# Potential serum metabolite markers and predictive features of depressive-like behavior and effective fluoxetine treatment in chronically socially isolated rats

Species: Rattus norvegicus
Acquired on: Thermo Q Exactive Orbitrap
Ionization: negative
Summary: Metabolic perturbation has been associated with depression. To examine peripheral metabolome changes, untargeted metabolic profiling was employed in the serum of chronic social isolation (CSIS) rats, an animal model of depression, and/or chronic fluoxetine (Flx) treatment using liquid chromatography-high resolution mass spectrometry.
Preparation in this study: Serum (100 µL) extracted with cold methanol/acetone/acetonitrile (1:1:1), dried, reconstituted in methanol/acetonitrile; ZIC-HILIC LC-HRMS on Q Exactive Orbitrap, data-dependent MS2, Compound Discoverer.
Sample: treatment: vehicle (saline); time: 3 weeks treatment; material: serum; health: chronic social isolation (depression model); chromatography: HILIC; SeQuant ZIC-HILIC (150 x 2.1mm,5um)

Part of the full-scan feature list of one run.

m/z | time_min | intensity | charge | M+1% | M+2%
244.1303 | 15.64 | 4.2e4 | - | - | -
160.8979 | 15.64 | 2.9e4 | - | - | -
203.0055 | 15.64 | 2.7e4 | - | - | -
284.1614 | 15.64 | 1.8e4 | - | - | -
270.9921 | 15.64 | 1.2e4 | - | - | -
269.0253 | 15.64 | 1.2e4 | - | - | -
129.0570 | 15.70 | 2.6e5 | - | - | -
302.1469 | 15.70 | 1.0e5 | - | - | -
197.0229 | 15.70 | 1.4e4 | - | - | -
802.5606 | 15.70 | 8.3e3 | - | - | -
131.9857 | 15.70 | 8.2e3 | - | - | -
172.1101 | 15.75 | 1.4e5 | - | - | -
186.1255 | 15.75 | 1.3e5 | - | - | -
145.0994 | 15.75 | 7.1e4 | - | - | -
126.8823 | 15.75 | 4.3e4 | - | - | -
170.8718 | 15.75 | 3.8e4 | - | - | -
128.8794 | 15.75 | 3.2e4 | - | - | -
172.8686 | 15.75 | 3.0e4 | - | - | -
216.8945 | 15.75 | 1.9e4 | - | - | -
122.8996 | 15.75 | 9.8e3 | - | - | -
160.9553 | 15.75 | 8.2e3 | - | - | -
86.0002 | 15.81 | 1.5e5 | - | - | -
141.8691 | 15.81 | 1.1e5 | - | - | -
255.8222 | 15.81 | 8.3e4 | - | - | -
214.8807 | 15.81 | 7.0e4 | - | - | -
191.8559 | 15.81 | 5.8e4 | - | - | -
143.8662 | 15.81 | 5.4e4 | - | - | -
183.8490 | 15.81 | 3.7e4 | - | - | -
98.9652 | 15.81 | 2.7e4 | - | - | -
170.8341 | 15.81 | 2.6e4 | - | - | -
122.8955 | 15.81 | 2.3e4 | - | - | -
185.8461 | 15.81 | 2.2e4 | - | - | -
125.8744 | 15.81 | 2.0e4 | - | - | -
168.8373 | 15.81 | 1.8e4 | - | - | -
102.9898 | 15.81 | 1.2e4 | - | - | -
95.0257 | 15.81 | 1.0e4 | - | - | -
241.9163 | 15.81 | 9.4e3 | - | - | -
187.8617 | 15.86 | 5.3e5 | - | - | -
164.8370 | 15.86 | 3.3e5 | - | - | -
189.8588 | 15.86 | 3.0e5 | - | - | -
98.9568 | 15.86 | 1.5e5 | - | - | -
159.8797 | 15.86 | 1.4e5 | - | - | -
71.0139 | 15.86 | 1.2e5 | 1 | 4 | -
161.8768 | 15.86 | 8.2e4 | - | - | -
216.9098 | 15.86 | 7.9e4 | - | - | -
194.9284 | 15.86 | 6.8e4 | - | - | -
158.8477 | 15.86 | 6.7e4 | - | - | -
164.9484 | 15.86 | 6.0e4 | - | - | -
201.1252 | 15.86 | 5.3e4 | - | - | -
336.8587 | 15.86 | 3.7e4 | - | - | -
196.8855 | 15.86 | 3.2e4 | - | - | -
152.8961 | 15.86 | 3.0e4 | - | - | -
186.9303 | 15.86 | 2.9e4 | - | - | -
97.9604 | 15.86 | 2.8e4 | - | - | -
166.8341 | 15.86 | 2.7e4 | - | - | -
260.8731 | 15.86 | 1.8e4 | - | - | -
154.9198 | 15.86 | 1.7e4 | - | - | -
181.9386 | 15.86 | 1.7e4 | - | - | -
238.8917 | 15.86 | 1.7e4 | - | - | -
175.0258 | 15.86 | 1.5e4 | - | - | -
191.0207 | 15.86 | 1.4e4 | - | - | -
240.9112 | 15.86 | 1.3e4 | - | - | -
264.8721 | 15.86 | 1.2e4 | - | - | -
172.8312 | 15.86 | 1.1e4 | - | - | -
171.0672 | 15.86 | 9.0e3 | - | - | -
187.1208 | 15.91 | 3.5e5 | 1 | 6 | -
231.9319 | 15.91 | 2.2e5 | - | - | -
116.9085 | 15.91 | 2.1e5 | - | - | -
274.1408 | 15.91 | 1.7e5 | - | - | -
203.1045 | 15.91 | 8.2e4 | - | - | -
178.9212 | 15.91 | 7.0e4 | - | - | -
214.8977 | 15.91 | 3.1e4 | - | - | -
138.0320 | 15.91 | 2.5e4 | - | - | -
232.9318 | 15.91 | 2.4e4 | - | - | -
208.9742 | 15.91 | 2.3e4 | - | - | -
229.9374 | 15.91 | 1.6e4 | - | - | -
255.1075 | 15.91 | 1.5e4 | - | - | -
254.9170 | 15.91 | 1.3e4 | - | - | -
163.0411 | 15.91 | 7.9e3 | - | - | -
176.8441 | 15.91 | 7.9e3 | - | - | -
128.9343 | 15.97 | 2.8e5 | - | - | -
129.0570 | 15.97 | 2.8e5 | - | - | -
148.0449 | 15.97 | 2.3e4 | - | - | -
112.9912 | 15.97 | 1.4e4 | - | - | -
130.9587 | 15.97 | 1.3e4 | - | - | -
186.0464 | 15.97 | 1.0e4 | - | - | -
334.8798 | 15.97 | 8.9e3 | - | - | -
137.0365 | 16.02 | 2.8e4 | - | - | -
192.0367 | 16.08 | 1.9e4 | - | - | -
155.0604 | 16.13 | 5.6e5 | - | - | -
162.0711 | 16.13 | 3.7e5 | - | - | -
222.0500 | 16.13 | 3.6e5 | 1 | 9 | -
137.0368 | 16.13 | 2.5e5 | 1 | 12 | -
162.0772 | 16.13 | 1.8e5 | - | - | -
118.0816 | 16.13 | 1.6e5 | - | - | -
133.0155 | 16.13 | 1.5e5 | - | - | -
118.0424 | 16.13 | 1.5e5 | - | - | -
136.0527 | 16.13 | 1.4e5 | - | - | -
93.0466 | 16.13 | 1.1e5 | - | - | -
274.0115 | 16.13 | 8.4e4 | - | - | -
